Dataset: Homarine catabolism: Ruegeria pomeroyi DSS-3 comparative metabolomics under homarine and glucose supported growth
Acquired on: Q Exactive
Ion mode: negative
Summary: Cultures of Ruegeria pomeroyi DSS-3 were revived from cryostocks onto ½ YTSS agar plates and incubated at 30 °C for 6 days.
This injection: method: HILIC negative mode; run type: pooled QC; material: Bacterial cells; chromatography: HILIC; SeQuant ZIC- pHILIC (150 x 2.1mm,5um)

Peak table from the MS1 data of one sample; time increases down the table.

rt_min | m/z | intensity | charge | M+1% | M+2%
2.25 | 110.043 | 3.6e4 | - | - | -
2.28 | 100.945 | 2.5e5 | - | - | -
2.28 | 139.050 | 3.7e4 | - | - | -
2.28 | 227.354 | 3.5e4 | - | - | -
2.30 | 61.027 | 4.4e4 | - | - | -
2.30 | 118.926 | 4.2e4 | - | - | -
2.30 | 186.113 | 4.0e4 | - | - | -
2.30 | 88.987 | 3.8e4 | - | - | -
2.31 | 122.966 | 5.7e4 | - | - | -
2.31 | 134.046 | 5.5e4 | - | - | -
2.33 | 173.082 | 1.0e5 | - | - | -
2.33 | 162.959 | 7.2e4 | - | - | -
2.33 | 135.055 | 5.7e4 | - | - | -
2.33 | 90.970 | 5.5e4 | - | - | -
2.33 | 98.035 | 4.3e4 | - | - | -
2.33 | 204.913 | 4.1e4 | - | - | -
2.36 | 194.905 | 3.0e5 | - | - | -
2.38 | 169.097 | 7.5e4 | - | - | -
2.38 | 168.049 | 6.2e4 | - | - | -
2.38 | 123.901 | 4.5e4 | - | - | -
2.38 | 204.089 | 3.6e4 | - | - | -
2.38 | 170.081 | 3.5e4 | - | - | -
2.38 | 61.026 | 3.3e4 | - | - | -
2.39 | 188.092 | 1.2e5 | - | - | -
2.39 | 195.905 | 5.6e4 | - | - | -
2.39 | 164.899 | 5.2e4 | - | - | -
2.41 | 87.044 | 2.0e5 | - | - | -
2.41 | 162.902 | 8.4e4 | - | - | -
2.42 | 122.035 | 1.3e5 | - | - | -
2.42 | 94.029 | 5.1e4 | - | - | -
2.42 | 166.956 | 4.2e4 | - | - | -
2.42 | 164.034 | 4.0e4 | - | - | -
2.42 | 227.348 | 4.0e4 | - | - | -
2.42 | 151.062 | 3.9e4 | - | - | -
2.42 | 234.932 | 3.9e4 | - | - | -
2.42 | 112.050 | 3.6e4 | - | - | -
2.47 | 61.015 | 5.1e4 | - | - | -
2.47 | 248.080 | 4.0e4 | - | - | -
2.49 | 74.992 | 4.2e4 | - | - | -
2.50 | 130.040 | 3.0e5 | - | - | -
2.50 | 121.051 | 2.8e5 | - | - | -
2.50 | 107.043 | 2.7e5 | - | - | -
2.50 | 118.040 | 2.6e5 | - | - | -
2.50 | 157.051 | 2.0e5 | - | - | -
2.50 | 147.067 | 1.9e5 | - | - | -
2.50 | 186.078 | 1.8e5 | - | - | -
2.50 | 146.071 | 1.5e5 | - | - | -
2.50 | 144.056 | 1.3e5 | - | - | -
2.50 | 189.077 | 1.2e5 | - | - | -
2.50 | 162.078 | 8.8e4 | - | - | -
2.50 | 190.073 | 7.4e4 | - | - | -
2.50 | 146.035 | 6.1e4 | - | - | -
2.50 | 161.046 | 6.1e4 | - | - | -
2.50 | 133.040 | 6.0e4 | - | - | -
2.50 | 164.046 | 5.7e4 | - | - | -
2.50 | 135.030 | 5.1e4 | - | - | -
2.50 | 116.024 | 4.7e4 | - | - | -
2.50 | 103.039 | 4.5e4 | - | - | -
2.50 | 119.024 | 4.4e4 | - | - | -
2.50 | 72.992 | 3.6e4 | - | - | -
2.52 | 117.927 | 1.0e5 | - | - | -
2.52 | 61.016 | 5.0e4 | - | - | -
2.52 | 188.939 | 4.9e4 | - | - | -
2.52 | 99.055 | 3.3e4 | - | - | -
2.54 | 228.931 | 4.5e4 | - | - | -
2.54 | 154.998 | 4.3e4 | - | - | -
2.58 | 152.985 | 4.9e4 | - | - | -
2.60 | 164.082 | 3.8e4 | - | - | -
2.61 | 234.932 | 3.5e4 | - | - | -
2.61 | 216.088 | 3.5e4 | - | - | -
2.65 | 61.027 | 3.8e4 | - | - | -
2.65 | 203.093 | 3.3e4 | - | - | -
2.66 | 227.341 | 3.4e4 | - | - | -
2.68 | 138.030 | 4.9e4 | - | - | -
2.69 | 74.992 | 3.5e4 | - | - | -
2.69 | 112.039 | 3.3e4 | - | - | -
2.71 | 140.009 | 7.8e4 | - | - | -
2.73 | 96.959 | 2.8e5 | - | - | -
2.74 | 61.036 | 9.3e4 | - | - | -
2.74 | 258.921 | 3.5e4 | - | - | -
2.76 | 128.009 | 4.1e4 | - | - | -
2.77 | 248.080 | 4.8e4 | - | - | -
2.79 | 126.986 | 4.2e4 | - | - | -
2.80 | 61.003 | 4.4e4 | - | - | -
2.82 | 78.918 | 3.3e4 | - | - | -
2.84 | 61.027 | 4.5e4 | - | - | -
2.84 | 285.270 | 3.5e4 | - | - | -
2.85 | 206.046 | 4.8e4 | - | - | -
2.85 | 474.286 | 4.6e4 | - | - | -
2.85 | 257.239 | 4.4e4 | - | - | -
2.85 | 127.002 | 4.2e4 | - | - | -
2.85 | 61.026 | 4.0e4 | - | - | -
2.87 | 339.200 | 3.4e4 | - | - | -
2.88 | 143.070 | 3.5e4 | - | - | -
2.90 | 227.333 | 4.8e4 | - | - | -
2.90 | 135.970 | 4.1e4 | - | - | -
2.90 | 61.004 | 3.8e4 | - | - | -
2.90 | 115.050 | 3.6e4 | - | - | -
2.92 | 108.038 | 4.2e4 | - | - | -
2.92 | 132.019 | 4.1e4 | - | - | -
2.95 | 61.001 | 2.5e5 | - | - | -
2.96 | 134.071 | 9.6e4 | - | - | -
2.96 | 76.987 | 8.4e4 | - | - | -
2.96 | 149.046 | 7.3e4 | - | - | -
2.96 | 135.030 | 5.1e4 | - | - | -
2.96 | 94.040 | 4.0e4 | - | - | -
2.98 | 120.055 | 3.5e5 | - | - | -
2.98 | 82.029 | 3.4e5 | - | - | -
2.98 | 68.013 | 3.2e5 | - | - | -
2.98 | 121.051 | 3.1e5 | - | - | -
2.98 | 105.045 | 2.9e5 | - | - | -
2.98 | 133.051 | 2.8e5 | - | - | -
2.98 | 136.050 | 2.5e5 | - | - | -
2.98 | 65.997 | 2.5e5 | - | - | -
2.98 | 148.051 | 2.3e5 | - | - | -
2.98 | 171.067 | 2.3e5 | - | - | -
2.98 | 163.062 | 2.2e5 | - | - | -
2.98 | 130.040 | 2.2e5 | - | - | -
2.98 | 150.066 | 2.2e5 | - | - | -
2.98 | 110.035 | 2.1e5 | - | - | -
2.98 | 186.078 | 2.1e5 | - | - | -
2.98 | 157.051 | 2.0e5 | - | - | -
2.98 | 138.066 | 2.0e5 | - | - | -
2.98 | 124.050 | 1.7e5 | - | - | -
2.98 | 147.067 | 1.6e5 | - | - | -
2.98 | 122.035 | 1.6e5 | - | - | -
2.98 | 162.066 | 1.5e5 | - | - | -
2.98 | 96.055 | 1.4e5 | - | - | -
2.98 | 108.055 | 1.3e5 | - | - | -
2.98 | 146.071 | 1.3e5 | - | - | -
2.98 | 173.082 | 1.2e5 | - | - | -
2.98 | 144.056 | 1.2e5 | - | - | -
2.98 | 125.034 | 1.1e5 | - | - | -
2.98 | 135.066 | 1.1e5 | - | - | -
2.98 | 198.078 | 9.3e4 | - | - | -
2.98 | 172.062 | 9.3e4 | - | - | -
2.98 | 173.046 | 8.6e4 | - | - | -
2.98 | 116.024 | 7.9e4 | - | - | -
2.98 | 165.077 | 7.3e4 | - | - | -
2.98 | 152.046 | 6.9e4 | - | - | -
2.98 | 72.992 | 6.1e4 | - | - | -
2.98 | 174.078 | 5.9e4 | - | - | -
2.98 | 202.073 | 5.5e4 | - | - | -
2.98 | 94.029 | 4.8e4 | - | - | -
2.98 | 160.051 | 4.8e4 | - | - | -
2.98 | 84.027 | 4.2e4 | - | - | -
2.98 | 119.024 | 4.0e4 | - | - | -
2.98 | 138.030 | 4.0e4 | - | - | -
2.98 | 78.918 | 3.5e4 | - | - | -
3.03 | 337.331 | 3.5e4 | - | - | -
3.04 | 474.286 | 3.5e4 | - | - | -
3.06 | 128.053 | 7.6e4 | - | - | -
3.06 | 84.989 | 4.1e4 | - | - | -
3.07 | 164.034 | 3.6e4 | - | - | -
3.07 | 74.993 | 3.5e4 | - | - | -
3.07 | 123.901 | 3.3e4 | - | - | -
3.09 | 61.014 | 6.3e4 | - | - | -
3.09 | 61.026 | 6.2e4 | - | - | -
3.09 | 184.062 | 4.3e4 | - | - | -
3.09 | 227.328 | 4.2e4 | - | - | -
3.09 | 110.043 | 3.7e4 | - | - | -
3.11 | 130.040 | 1.9e5 | - | - | -
3.11 | 91.021 | 1.1e5 | - | - | -
3.11 | 200.093 | 5.2e4 | - | - | -
3.11 | 185.082 | 4.4e4 | - | - | -
3.11 | 161.046 | 4.1e4 | - | - | -
3.15 | 205.159 | 2.7e5 | - | - | -
3.15 | 61.017 | 9.8e4 | - | - | -
3.15 | 474.286 | 4.0e4 | - | - | -
3.17 | 214.081 | 8.7e4 | - | - | -
3.17 | 134.046 | 4.0e4 | - | - | -
3.17 | 130.057 | 3.4e4 | - | - | -
3.19 | 78.918 | 3.5e4 | - | - | -
3.20 | 194.939 | 1.1e5 | - | - | -
3.20 | 76.011 | 5.8e4 | - | - | -
3.20 | 257.239 | 4.1e4 | - | - | -
3.20 | 133.991 | 3.8e4 | - | - | -
3.22 | 294.179 | 4.6e4 | - | - | -
3.22 | 165.019 | 4.3e4 | - | - | -
3.22 | 227.323 | 4.1e4 | - | - | -
3.22 | 313.931 | 3.4e4 | - | - | -
3.23 | 272.883 | 5.3e4 | - | - | -
3.23 | 146.024 | 4.4e4 | - | - | -
3.25 | 195.905 | 5.3e4 | - | - | -
3.30 | 66.008 | 2.1e5 | - | - | -
3.30 | 108.019 | 1.1e5 | - | - | -
3.30 | 84.019 | 6.9e4 | - | - | -
3.30 | 161.046 | 6.0e4 | - | - | -
3.30 | 185.082 | 5.2e4 | - | - | -
3.30 | 138.030 | 4.6e4 | - | - | -
3.30 | 135.030 | 4.5e4 | - | - | -
3.30 | 139.050 | 4.1e4 | - | - | -
3.30 | 191.093 | 4.1e4 | - | - | -
3.30 | 94.003 | 4.0e4 | - | - | -
3.30 | 133.059 | 3.4e4 | - | - | -
3.31 | 473.282 | 1.1e5 | - | - | -
3.31 | 236.124 | 4.9e4 | - | - | -
3.31 | 310.902 | 3.9e4 | - | - | -
3.31 | 96.959 | 3.7e4 | - | - | -
3.34 | 98.035 | 3.6e4 | - | - | -
